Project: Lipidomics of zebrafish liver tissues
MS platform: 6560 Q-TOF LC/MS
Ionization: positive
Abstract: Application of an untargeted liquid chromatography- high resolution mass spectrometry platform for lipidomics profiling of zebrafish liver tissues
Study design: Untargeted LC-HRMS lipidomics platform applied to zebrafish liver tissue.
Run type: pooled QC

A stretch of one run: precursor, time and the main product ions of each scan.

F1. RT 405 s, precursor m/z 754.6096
  184.074 -> 100
  754.611 -> 63
  392.286 -> 32
  592.570 -> 18
  613.511 -> 14
  612.542 -> 12
  253.253 -> 11
  711.486 -> 11
  619.165 -> 11
  575.552 -> 10
  264.266 -> 10
  236.240 -> 10
  393.293 -> 10
  356.286 -> 8
  695.468 -> 8

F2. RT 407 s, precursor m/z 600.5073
  439.379 -> 100
  565.507 -> 76
  299.256 -> 62
  300.263 -> 61
  340.292 -> 60
  309.276 -> 56
  265.252 -> 45
  416.258 -> 44
  301.259 -> 37

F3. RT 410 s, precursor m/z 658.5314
  313.277 -> 100
  311.237 -> 42
  175.094 -> 29
  403.281 -> 26
  137.131 -> 26
  229.214 -> 26
  227.137 -> 24
  459.281 -> 21
  624.507 -> 20
  387.280 -> 20
  285.221 -> 14
  357.241 -> 13
  420.354 -> 11
  223.149 -> 10
  147.118 -> 10
  641.502 -> 7
  339.284 -> 4

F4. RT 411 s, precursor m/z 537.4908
  537.488 -> 100
  281.177 -> 31
  173.097 -> 15
  521.313 -> 13

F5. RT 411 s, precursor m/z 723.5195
  641.508 -> 100
  642.515 -> 24
  577.515 -> 18
  104.993 -> 14
  583.510 -> 10
  303.225 -> 5
  185.077 -> 4

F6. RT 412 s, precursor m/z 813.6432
  184.073 -> 100
  673.579 -> 13

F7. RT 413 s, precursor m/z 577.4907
  355.068 -> 100
  239.237 -> 58
  223.094 -> 53
  560.382 -> 44
  356.073 -> 28
  287.208 -> 21

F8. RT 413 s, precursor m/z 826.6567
  184.073 -> 100
  186.080 -> 15
  767.502 -> 12
  185.078 -> 11
  187.080 -> 7
  767.540 -> 6
  646.623 -> 6
  768.586 -> 6
  104.106 -> 4
  146.979 -> 4

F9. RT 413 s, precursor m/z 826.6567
  184.072 -> 100
  185.075 -> 26
  186.077 -> 25
  808.667 -> 13
  71.083 -> 13
  767.512 -> 11
  809.673 -> 9
  664.627 -> 8
  196.074 -> 8
  809.622 -> 5
  783.539 -> 5
  768.654 -> 4
  646.603 -> 4
  503.038 -> 4

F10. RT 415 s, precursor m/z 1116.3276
  355.070 -> 100
  371.100 -> 57
  281.051 -> 35
  371.121 -> 34
  429.084 -> 33
  563.077 -> 27
  73.046 -> 24
  505.094 -> 19
  223.072 -> 17
  579.104 -> 16
  433.073 -> 16
  801.161 -> 15
  357.066 -> 14
  431.081 -> 14
  356.071 -> 13
  549.012 -> 13
  504.102 -> 12
  369.122 -> 11

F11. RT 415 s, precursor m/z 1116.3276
  355.067 -> 100
  371.100 -> 79
  430.088 -> 63
  445.119 -> 46
  446.123 -> 45
  356.069 -> 43
  667.173 -> 41
  505.088 -> 38
  431.082 -> 32
  618.577 -> 28
  503.107 -> 26
  283.046 -> 24
  637.090 -> 21
  1039.273 -> 20
  342.018 -> 18
  266.999 -> 18
  372.096 -> 17
  504.115 -> 16

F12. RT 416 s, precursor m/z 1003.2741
  1003.272 -> 100
  374.100 -> 30
  96.089 -> 17
  109.101 -> 13
  359.077 -> 12
  449.121 -> 11
  147.080 -> 10
  589.486 -> 8
  172.116 -> 8
  375.094 -> 5

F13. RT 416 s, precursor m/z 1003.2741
  1003.259 -> 100
  375.092 -> 35
  448.122 -> 31
  297.279 -> 22
  505.092 -> 21
  97.101 -> 21
  109.100 -> 20
  401.267 -> 18
  372.094 -> 15
  266.995 -> 14
  641.514 -> 11
  374.093 -> 10
  308.261 -> 9
  418.017 -> 9
  508.096 -> 6
  373.108 -> 5

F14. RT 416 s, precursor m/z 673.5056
  591.497 -> 100
  592.498 -> 18
  373.105 -> 12
  107.085 -> 11
  104.991 -> 11
  374.094 -> 10
  656.387 -> 5
  657.544 -> 5

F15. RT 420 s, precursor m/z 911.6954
  911.690 -> 100
  594.461 -> 26
  137.056 -> 26
  244.209 -> 23
  272.170 -> 19
  317.249 -> 18
  836.598 -> 17
  552.455 -> 11
  598.478 -> 9
  551.499 -> 9
  448.126 -> 8
  575.502 -> 8
  191.107 -> 7
  632.626 -> 6
  876.700 -> 5

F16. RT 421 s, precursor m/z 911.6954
  911.683 -> 100
  876.717 -> 44
  285.238 -> 29
  627.533 -> 18
  282.053 -> 18
  347.250 -> 16
  609.448 -> 16
  579.528 -> 15
  893.704 -> 14
  207.034 -> 13
  358.072 -> 10
  252.101 -> 10
  127.113 -> 9
  598.489 -> 8
  580.105 -> 5

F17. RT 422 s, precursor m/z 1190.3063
  355.071 -> 100
  371.102 -> 81
  429.088 -> 62
  430.085 -> 47
  431.085 -> 42
  445.116 -> 33
  281.052 -> 31
  74.095 -> 23
  75.055 -> 22
  446.120 -> 21
  356.061 -> 18
  489.058 -> 17
  207.037 -> 17
  109.103 -> 17
  266.017 -> 15
  579.114 -> 14
  434.068 -> 13
  727.135 -> 13

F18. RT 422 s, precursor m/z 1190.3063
  355.071 -> 100
  223.062 -> 55
  429.088 -> 50
  445.121 -> 44
  207.034 -> 36
  653.109 -> 33
  372.102 -> 32
  1113.281 -> 26
  505.094 -> 23
  75.056 -> 21
  801.158 -> 20
  563.073 -> 20
  147.065 -> 19
  713.088 -> 18
  373.093 -> 18
  446.119 -> 16
  489.047 -> 15
  1099.248 -> 14

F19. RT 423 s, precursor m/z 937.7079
  121.097 -> 100
  357.035 -> 87
  123.049 -> 84
  277.209 -> 81
  292.200 -> 63
  670.088 -> 56
  91.054 -> 47
  192.183 -> 45
  431.123 -> 39
  575.497 -> 39
  282.053 -> 37
  332.193 -> 36
  856.584 -> 35
  655.460 -> 33
  358.078 -> 32
  639.054 -> 26
  522.432 -> 20
  600.500 -> 19

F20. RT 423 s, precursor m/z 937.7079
  937.706 -> 100
  221.079 -> 25
  578.516 -> 22
  902.725 -> 11
  757.609 -> 8
  634.599 -> 7
  297.099 -> 7
  921.750 -> 5
  313.293 -> 5
  176.153 -> 5

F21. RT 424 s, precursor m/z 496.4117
  479.393 -> 100
  284.182 -> 37
  95.084 -> 35
  230.046 -> 32

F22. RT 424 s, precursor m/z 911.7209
  259.205 -> 100
  171.100 -> 86
  615.499 -> 59
  876.714 -> 46
  598.491 -> 45
  573.492 -> 41
  632.484 -> 38
  547.524 -> 31
  184.072 -> 29
  179.176 -> 27
  631.487 -> 23
  202.126 -> 22
  287.233 -> 21
  830.559 -> 19
  616.483 -> 18
  214.110 -> 12
  893.697 -> 12
  545.426 -> 12

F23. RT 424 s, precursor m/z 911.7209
  911.709 -> 100
  877.715 -> 38
  876.716 -> 22
  299.199 -> 22
  553.010 -> 14
  500.446 -> 13
  460.350 -> 12
  875.692 -> 11
  667.558 -> 10
  789.572 -> 10
  631.426 -> 10
  436.372 -> 10
  614.482 -> 10
  810.662 -> 9
  894.713 -> 4

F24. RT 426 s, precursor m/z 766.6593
  625.519 -> 100
  766.656 -> 52
  493.386 -> 42
  467.370 -> 32
  199.030 -> 30
  626.517 -> 29
  141.068 -> 26
  355.067 -> 25
  184.076 -> 21
  103.130 -> 17
  465.354 -> 17
  604.610 -> 16
  577.514 -> 14
  264.268 -> 11
  314.280 -> 11
  369.121 -> 7
  71.084 -> 7
  722.615 -> 6

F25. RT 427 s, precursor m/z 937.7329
  600.500 -> 100
  239.084 -> 58
  283.029 -> 51
  137.055 -> 47
  920.113 -> 41
  491.059 -> 36
  615.497 -> 32
  608.993 -> 28
  657.501 -> 27
  335.256 -> 25
  416.037 -> 24
  417.029 -> 23
  831.567 -> 21
  619.481 -> 21
  237.079 -> 20
  901.722 -> 18
  613.491 -> 17
  109.100 -> 17

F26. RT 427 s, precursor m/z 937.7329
  259.209 -> 100
  600.508 -> 78
  356.075 -> 48
  531.401 -> 45
  565.514 -> 39
  877.205 -> 37
  877.677 -> 34
  618.512 -> 34
  476.994 -> 34
  680.460 -> 33
  147.118 -> 32
  822.671 -> 31
  416.073 -> 30
  491.050 -> 29
  626.502 -> 28
  905.697 -> 27
  903.748 -> 26
  637.484 -> 21

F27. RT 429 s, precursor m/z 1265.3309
  281.051 -> 100
  355.070 -> 88
  371.101 -> 74
  504.111 -> 64
  446.122 -> 46
  431.090 -> 37
  503.103 -> 28
  356.075 -> 28
  76.051 -> 27
  223.080 -> 27
  282.052 -> 27
  430.086 -> 25
  429.089 -> 25
  207.030 -> 24
  372.100 -> 24
  505.104 -> 22
  445.116 -> 19
  401.985 -> 18

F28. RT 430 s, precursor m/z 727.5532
  645.543 -> 100
  143.085 -> 18
  544.366 -> 17
  414.834 -> 15
  104.996 -> 10
  646.547 -> 8
  355.258 -> 7
  357.059 -> 5
  645.699 -> 5
  400.981 -> 5

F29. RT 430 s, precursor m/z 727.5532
  645.544 -> 100
  197.074 -> 15
  646.542 -> 12
  97.101 -> 8
  489.042 -> 6
  668.535 -> 6

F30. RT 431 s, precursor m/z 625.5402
  339.284 -> 100
  591.535 -> 52
  607.557 -> 34
  590.556 -> 27
  607.605 -> 24
  576.795 -> 11
